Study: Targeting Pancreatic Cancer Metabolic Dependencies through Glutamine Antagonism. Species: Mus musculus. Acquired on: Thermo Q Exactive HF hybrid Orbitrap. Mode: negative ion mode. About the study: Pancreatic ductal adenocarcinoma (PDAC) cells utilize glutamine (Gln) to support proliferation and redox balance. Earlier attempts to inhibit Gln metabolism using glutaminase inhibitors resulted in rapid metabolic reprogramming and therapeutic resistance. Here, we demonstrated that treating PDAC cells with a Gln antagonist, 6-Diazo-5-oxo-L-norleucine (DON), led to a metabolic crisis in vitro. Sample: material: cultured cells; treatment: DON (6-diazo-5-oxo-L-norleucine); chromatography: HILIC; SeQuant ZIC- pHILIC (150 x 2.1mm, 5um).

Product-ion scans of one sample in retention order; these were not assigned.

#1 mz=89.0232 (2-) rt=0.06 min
109.8275 : 28
109.8196 : 27
89.0234 : 999
87.0076 : 24
78.1144 : 44
78.1071 : 29
78.1031 : 66
78.0805 : 71
78.0712 : 33
71.0126 : 29

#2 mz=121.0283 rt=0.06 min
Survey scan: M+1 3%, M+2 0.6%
121.0285 : 999
108.0200 : 78
78.1128 : 160
78.1043 : 318
78.0952 : 134
78.0901 : 231
78.0788 : 391
78.0678 : 202
76.8793 : 73
55.9985 : 58

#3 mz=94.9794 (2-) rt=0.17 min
94.9796 : 675
78.0810 : 45
76.9690 : 999

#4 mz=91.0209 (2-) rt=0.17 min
93.0003 : 999
91.0210 : 147
78.0994 : 31
75.9612 : 46
74.9897 : 673
59.9662 : 107

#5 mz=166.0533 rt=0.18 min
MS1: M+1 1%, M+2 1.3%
166.0536 : 999
150.0091 : 25
122.0677 : 26
122.0450 : 79
122.0188 : 78
122.0004 : 86
79.9563 : 470
78.1070 : 71
78.0943 : 70
78.0844 : 74

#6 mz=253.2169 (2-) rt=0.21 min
253.2173 : 999
215.2062 : 20
122.0461 : 42
122.0379 : 21
122.0271 : 75
122.0024 : 48
78.1090 : 50
78.0994 : 46
78.0869 : 50
78.0744 : 21

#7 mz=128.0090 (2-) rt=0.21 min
128.0087 : 999
122.0466 : 947
122.0278 : 754
122.0035 : 776
78.1176 : 456
78.1081 : 695
78.0979 : 397
78.0929 : 611
78.0859 : 431
78.0788 : 373

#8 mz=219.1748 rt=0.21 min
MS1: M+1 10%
219.1752 : 999
122.0476 : 65
122.0243 : 90
121.9951 : 46
121.9779 : 27
78.1052 : 82
78.0931 : 61
78.0841 : 71
78.0785 : 29
78.0699 : 26

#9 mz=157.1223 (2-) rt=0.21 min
157.1226 : 999
122.0471 : 164
122.0233 : 228
122.0032 : 134
121.9929 : 50
109.5789 : 61
78.1184 : 65
78.1061 : 158
78.0934 : 134
78.0832 : 150

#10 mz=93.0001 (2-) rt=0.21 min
94.9973 : 312
93.0003 : 999
78.1081 : 138
78.1030 : 127
78.0977 : 124
78.0958 : 171
78.0859 : 103
78.0805 : 118
76.9865 : 217
74.9897 : 642

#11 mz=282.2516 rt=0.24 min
282.2520 : 999
122.0470 : 82
122.0328 : 59
122.0231 : 116
122.0071 : 42
121.9960 : 55
78.1131 : 55
78.1031 : 66
78.0973 : 41
78.0836 : 98

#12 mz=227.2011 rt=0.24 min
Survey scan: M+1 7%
227.2014 : 999
213.7773 : 75
122.0488 : 126
122.0333 : 60
122.0236 : 228
122.0025 : 132
78.1085 : 124
78.1002 : 53
78.0956 : 149
78.0847 : 145

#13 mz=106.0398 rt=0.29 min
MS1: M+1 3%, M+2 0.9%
106.0399 : 834
78.1077 : 999
78.0979 : 474
78.0925 : 348
78.0856 : 755
78.0730 : 300
78.0608 : 170
65.0660 : 168
65.0135 : 189
64.0179 : 174

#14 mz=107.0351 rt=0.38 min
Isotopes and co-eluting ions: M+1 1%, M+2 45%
107.0353 : 799
78.1073 : 415
78.1018 : 238
78.0944 : 490
78.0891 : 185
78.0843 : 339
78.0788 : 267
78.0691 : 220
78.0588 : 103
65.0135 : 999

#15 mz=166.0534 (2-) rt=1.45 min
166.0537 : 999
122.0515 : 32
122.0394 : 33
122.0313 : 40
122.0182 : 52
122.0033 : 42
79.9563 : 520
78.1044 : 45
78.0937 : 52
78.0802 : 29

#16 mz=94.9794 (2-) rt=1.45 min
109.4373 : 31
94.9796 : 585
78.1067 : 40
78.1011 : 53
78.0972 : 47
78.0903 : 42
78.0828 : 55
76.9690 : 999

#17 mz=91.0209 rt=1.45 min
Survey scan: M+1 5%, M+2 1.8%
91.0207 : 139
78.1063 : 183
78.0957 : 119
78.0871 : 52
78.0831 : 203
78.0746 : 47
78.0701 : 67
75.9608 : 103
74.9898 : 999
59.9663 : 225

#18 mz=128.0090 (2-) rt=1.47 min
128.0094 : 647
122.0484 : 499
122.0382 : 297
122.0202 : 999
121.9975 : 644
78.1171 : 281
78.1080 : 416
78.1025 : 363
78.0943 : 649
78.0817 : 706

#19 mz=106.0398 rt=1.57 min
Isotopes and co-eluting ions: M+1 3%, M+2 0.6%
106.0400 : 999
78.1111 : 40
78.1058 : 157
78.0954 : 152
78.0897 : 76
78.0818 : 225
78.0691 : 56
71.0062 : 32
65.0135 : 145
64.0182 : 101

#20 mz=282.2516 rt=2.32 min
282.2523 : 999
122.0536 : 14
122.0431 : 36
122.0219 : 55
122.0062 : 22
121.9960 : 18
78.1083 : 40
78.0975 : 29
78.0882 : 18
78.0838 : 36

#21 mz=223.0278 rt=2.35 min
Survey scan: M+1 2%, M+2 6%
223.0282 : 999
149.0086 : 120
122.0404 : 50
122.0194 : 60
122.0036 : 36
93.0004 : 72
78.1069 : 41
78.0998 : 36
78.0828 : 52
74.9897 : 93

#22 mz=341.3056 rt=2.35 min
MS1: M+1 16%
341.3033 : 506
339.2912 : 446
309.2800 : 393
122.0454 : 535
122.0183 : 575
121.9970 : 487
91.0391 : 999
78.0935 : 428
78.0822 : 509
59.0129 : 566

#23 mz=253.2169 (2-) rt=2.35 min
253.2173 : 999
122.0432 : 65
122.0239 : 67
122.0004 : 58
109.4459 : 23
78.1181 : 21
78.1036 : 60
78.0944 : 46
78.0820 : 65
78.0703 : 26

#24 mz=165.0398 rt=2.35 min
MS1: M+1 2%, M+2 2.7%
165.0401 : 252
149.0087 : 999
122.0464 : 48
122.0264 : 54
122.0020 : 49
93.0004 : 111
78.1072 : 48
78.0974 : 41
78.0842 : 43
74.9898 : 140

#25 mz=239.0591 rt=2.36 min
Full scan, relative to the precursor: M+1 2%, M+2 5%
223.0281 : 999
149.0087 : 86
122.0455 : 40
122.0270 : 67
121.9966 : 47
93.0004 : 74
91.0212 : 60
78.1024 : 40
78.0983 : 40
74.9897 : 115

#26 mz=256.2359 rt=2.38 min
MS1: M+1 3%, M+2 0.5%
256.2365 : 999
122.0487 : 20
122.0306 : 17
122.0201 : 61
121.9973 : 38
78.1094 : 20
78.1039 : 32
78.0950 : 37
78.0826 : 42
78.0715 : 13

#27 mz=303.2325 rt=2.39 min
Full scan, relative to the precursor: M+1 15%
303.2332 : 999
259.2429 : 83
212.1102 : 64
122.0428 : 92
122.0205 : 125
121.9944 : 68
78.1076 : 55
78.0964 : 40
78.0909 : 59
78.0830 : 84

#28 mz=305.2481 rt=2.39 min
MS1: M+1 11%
305.2491 : 999
212.2420 : 47
122.0378 : 49
122.0212 : 95
121.9984 : 63
78.1069 : 44
78.1011 : 37
78.0925 : 61
78.0809 : 59
78.0698 : 29

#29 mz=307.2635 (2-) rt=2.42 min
307.2645 : 999
211.2071 : 64
122.0470 : 37
122.0359 : 65
122.0171 : 73
121.9933 : 40
78.1147 : 34
78.1056 : 48
78.0994 : 49
78.0835 : 35

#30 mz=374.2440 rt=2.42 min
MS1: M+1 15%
374.2452 : 999
232.1087 : 43
122.0477 : 19
122.0304 : 17
122.0193 : 44
121.9967 : 31
78.1078 : 20
78.0985 : 16
78.0938 : 30
78.0812 : 32
